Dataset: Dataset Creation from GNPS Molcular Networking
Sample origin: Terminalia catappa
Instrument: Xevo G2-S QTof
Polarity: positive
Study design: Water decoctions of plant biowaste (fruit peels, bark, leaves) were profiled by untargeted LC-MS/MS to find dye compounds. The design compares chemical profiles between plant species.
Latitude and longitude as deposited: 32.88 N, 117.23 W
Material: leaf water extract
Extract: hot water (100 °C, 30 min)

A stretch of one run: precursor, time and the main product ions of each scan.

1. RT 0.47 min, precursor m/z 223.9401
(108.9627,100%)
(80.9622,41%)
(120.9473,26%)
(110.9667,23%)
(82.9795,21%)
(98.9786,21%)
(109.9603,18%)
(125.9598,18%)
(84.9744,16%)
(158.9422,14%)
(170.0861,13%)
(102.9442,12%)
(93.0371,11%)
(97.9554,11%)

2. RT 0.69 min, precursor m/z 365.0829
(203.0567,100%)
(169.0018,73%)
(157.0109,32%)
(185.0455,32%)
(141.0144,29%)
(159.0248,25%)
(171.0294,25%)
(129.0092,21%)
(223.0364,19%)
(145.0075,19%)
(142.9893,17%)
(187.0185,16%)
(114.9986,15%)
(183.0303,15%)

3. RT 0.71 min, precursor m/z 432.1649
(90.0538,100%)
(127.0391,21%)
(85.0272,18%)
(155.0175,10%)
(97.0281,10%)
(72.0796,7%)
(109.0289,7%)
(70.0632,5%)
(86.0339,5%)
(73.0276,5%)
(157.0776,5%)
(145.0592,4%)
(183.0497,4%)
(245.0636,4%)

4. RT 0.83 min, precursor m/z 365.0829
(203.0537,100%)
(114.9460,17%)
(157.9789,16%)
(156.1046,15%)
(183.0054,14%)
(113.9413,14%)
(145.0026,14%)
(167.9846,13%)
(98.9725,12%)
(137.9792,12%)
(165.9700,11%)
(185.0343,11%)
(115.9550,10%)
(200.9948,10%)

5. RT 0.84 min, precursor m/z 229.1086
(70.0632,100%)
(96.0791,17%)
(142.0855,15%)
(68.0501,5%)
(114.0527,4%)
(71.0704,4%)
(58.0627,2%)
(97.0865,2%)

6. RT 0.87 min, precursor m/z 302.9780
(201.0180,100%)
(173.0232,54%)
(229.0130,50%)
(257.0088,50%)
(145.0272,48%)
(117.0305,28%)
(89.0354,27%)
(183.0082,19%)
(247.0246,18%)
(275.0198,13%)
(157.0289,9%)
(191.0354,7%)
(147.0398,7%)
(91.0506,7%)

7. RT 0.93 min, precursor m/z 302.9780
(201.0180,100%)
(173.0259,68%)
(145.0297,64%)
(257.0055,55%)
(229.0161,50%)
(89.0373,32%)
(117.0305,31%)
(247.0246,28%)
(275.0164,21%)
(183.0110,21%)
(147.0423,20%)
(202.0229,19%)
(203.0363,16%)
(129.0324,12%)

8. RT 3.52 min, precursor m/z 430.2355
(149.0988,100%)
(205.1261,34%)
(187.1136,25%)
(175.1153,21%)
(121.0688,20%)
(150.1048,18%)
(223.1311,17%)
(159.1151,13%)
(145.1036,12%)
(135.0770,12%)
(93.0727,12%)
(137.1010,11%)
(144.0924,11%)
(119.0824,10%)

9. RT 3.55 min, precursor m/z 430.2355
(149.0963,100%)
(187.1192,32%)
(205.1232,27%)
(175.1126,19%)
(121.1003,18%)
(159.1203,18%)
(223.1281,12%)
(97.0281,11%)
(157.0981,11%)
(131.0858,10%)
(150.0973,9%)
(91.0565,9%)
(137.0986,8%)
(119.0869,7%)

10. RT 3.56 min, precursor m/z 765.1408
(603.0092,100%)
(556.9998,25%)
(559.0152,17%)
(604.0094,16%)
(303.0161,12%)
(513.0060,7%)
(301.0000,6%)
(621.0181,6%)
(153.0217,6%)
(453.0087,5%)
(558.0143,5%)
(503.0266,4%)
(575.0049,4%)
(529.0198,4%)

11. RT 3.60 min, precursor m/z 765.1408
(603.0092,100%)
(556.9998,25%)
(604.0094,19%)
(559.0152,16%)
(303.0161,12%)
(300.9964,8%)
(513.0060,7%)
(153.0166,7%)
(453.0087,6%)
(621.0131,6%)
(529.0057,4%)
(558.0095,4%)
(407.0076,4%)
(575.0196,4%)

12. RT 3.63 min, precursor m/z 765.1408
(603.0041,100%)
(556.9998,23%)
(559.0201,17%)
(604.0094,16%)
(303.0161,10%)
(300.9964,8%)
(153.0166,8%)
(453.0174,7%)
(513.0060,6%)
(621.0131,5%)
(407.0118,5%)
(558.0046,4%)
(575.0049,4%)
(529.0010,4%)

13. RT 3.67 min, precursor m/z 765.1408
(603.0041,100%)
(556.9998,27%)
(559.0201,18%)
(604.0094,16%)
(303.0161,12%)
(153.0192,12%)
(453.0131,11%)
(300.9964,10%)
(513.0060,8%)
(407.0076,8%)
(621.0233,6%)
(529.0057,5%)
(558.0046,5%)
(560.0364,5%)

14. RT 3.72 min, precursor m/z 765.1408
(603.0041,100%)
(153.0166,55%)
(453.0087,54%)
(407.0076,33%)
(556.9998,27%)
(559.0201,20%)
(604.0094,19%)
(303.0196,16%)
(301.0035,8%)
(621.0079,7%)
(513.0245,6%)
(529.0057,6%)
(557.9998,6%)
(575.0146,4%)

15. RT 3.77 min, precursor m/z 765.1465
(603.0041,100%)
(453.0087,37%)
(153.0166,31%)
(556.9998,21%)
(559.0201,19%)
(407.0035,19%)
(604.0094,17%)
(303.0161,12%)
(300.9964,7%)
(513.0153,7%)
(621.0131,5%)
(574.9999,4%)
(558.0046,4%)
(529.0010,4%)

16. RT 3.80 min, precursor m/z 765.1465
(603.0041,100%)
(453.0131,26%)
(153.0166,26%)
(556.9998,24%)
(604.0144,18%)
(559.0104,16%)
(406.9994,15%)
(303.0161,14%)
(301.0000,10%)
(513.0060,7%)
(621.0131,5%)
(558.0046,5%)
(575.0294,4%)
(503.0266,4%)

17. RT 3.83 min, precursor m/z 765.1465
(603.0041,100%)
(556.9998,24%)
(153.0166,19%)
(559.0201,17%)
(453.0087,17%)
(604.0094,16%)
(303.0125,12%)
(407.0035,10%)
(300.9964,8%)
(513.0153,7%)
(558.0143,5%)
(529.0057,5%)
(621.0233,5%)
(575.0146,5%)

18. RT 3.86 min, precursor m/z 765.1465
(603.0092,100%)
(556.9998,29%)
(559.0201,19%)
(604.0094,17%)
(453.0087,14%)
(303.0161,12%)
(153.0166,12%)
(407.0035,8%)
(301.0035,7%)
(513.0153,6%)
(621.0131,6%)
(529.0057,5%)
(575.0245,5%)
(558.0143,4%)

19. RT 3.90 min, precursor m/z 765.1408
(603.0041,100%)
(556.9998,29%)
(453.0087,18%)
(153.0166,18%)
(559.0104,18%)
(604.0144,17%)
(407.0076,13%)
(303.0161,12%)
(513.0060,10%)
(301.0000,9%)
(558.0046,6%)
(621.0284,6%)
(575.0098,5%)
(529.0010,5%)

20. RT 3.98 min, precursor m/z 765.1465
(603.0092,100%)
(556.9998,30%)
(559.0201,19%)
(604.0094,17%)
(303.0125,11%)
(513.0153,9%)
(301.0000,9%)
(621.0181,6%)
(558.0046,6%)
(575.0146,5%)
(529.0057,4%)
(501.0094,3%)
(503.0266,3%)
(560.0170,3%)

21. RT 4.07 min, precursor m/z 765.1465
(603.0092,100%)
(556.9998,27%)
(604.0094,19%)
(559.0201,18%)
(303.0125,10%)
(300.9964,7%)
(513.0153,7%)
(621.0233,6%)
(529.0057,5%)
(575.0049,4%)
(558.0046,4%)
(503.0219,3%)
(501.0049,3%)
(560.0267,3%)

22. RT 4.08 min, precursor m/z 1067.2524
(603.0092,100%)
(604.0094,15%)
(621.0181,13%)
(765.0640,7%)
(622.0230,2%)

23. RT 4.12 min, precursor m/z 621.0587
(300.9964,100%)
(303.0089,99%)
(603.0041,96%)
(513.0060,81%)
(557.0046,60%)
(501.0049,60%)
(485.0140,46%)
(153.0141,46%)
(529.0151,45%)
(559.0104,41%)
(541.0120,38%)
(577.0378,38%)
(457.0153,36%)
(503.0311,34%)

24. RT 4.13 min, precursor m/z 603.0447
(303.0161,100%)
(300.9964,90%)
(273.0012,30%)
(513.0153,29%)
(302.0125,28%)
(529.0104,23%)
(501.0232,19%)
(485.0230,16%)
(557.0046,14%)
(473.0131,13%)
(457.0196,13%)
(429.0263,11%)
(304.0141,10%)
(541.0024,10%)

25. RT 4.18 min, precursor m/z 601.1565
(329.0650,100%)
(153.0166,28%)
(311.0538,28%)
(299.0543,20%)
(330.0716,9%)
(431.0969,9%)
(353.0669,4%)
(413.0898,4%)
(300.0600,3%)
(283.0583,3%)
(312.0614,3%)
(481.0837,3%)
(395.0763,3%)
(383.0781,2%)

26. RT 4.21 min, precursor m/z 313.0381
(283.0583,100%)
(284.0678,60%)
(149.0214,52%)
(121.0261,44%)
(267.0637,22%)
(165.0145,22%)
(138.0321,17%)
(255.0641,16%)
(177.0185,14%)
(145.0272,12%)
(153.0166,11%)
(125.0223,11%)
(256.0780,11%)
(229.0502,11%)

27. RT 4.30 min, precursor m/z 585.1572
(313.0707,100%)
(283.0583,22%)
(415.1008,15%)
(153.0166,13%)
(314.0743,12%)
(295.0589,10%)
(397.0919,7%)
(465.0812,5%)
(284.0643,5%)
(337.0669,4%)
(367.0821,4%)
(379.0800,4%)

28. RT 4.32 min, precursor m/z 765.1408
(603.0041,100%)
(557.0046,24%)
(559.0104,16%)
(604.0144,16%)
(303.0161,13%)
(153.0166,8%)
(300.9964,7%)
(513.0199,7%)
(621.0131,7%)
(453.0131,6%)
(558.0046,5%)
(529.0104,5%)
(575.0146,4%)
(560.0170,4%)

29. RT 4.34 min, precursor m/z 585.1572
(313.0707,100%)
(295.0589,56%)
(153.0166,50%)
(283.0583,25%)
(314.0743,12%)
(267.0637,11%)
(337.0707,7%)
(296.0614,6%)
(415.1008,4%)
(284.0643,4%)
(397.0919,3%)
(379.0800,3%)
(309.0759,3%)
(125.0223,2%)

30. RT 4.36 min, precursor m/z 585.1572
(313.0707,100%)
(295.0589,77%)
(153.0166,64%)
(283.0583,27%)
(267.0637,16%)
(314.0743,12%)
(337.0707,9%)
(296.0614,9%)
(309.0759,4%)
(284.0643,4%)
(125.0223,3%)
(379.0800,3%)
(154.0205,2%)
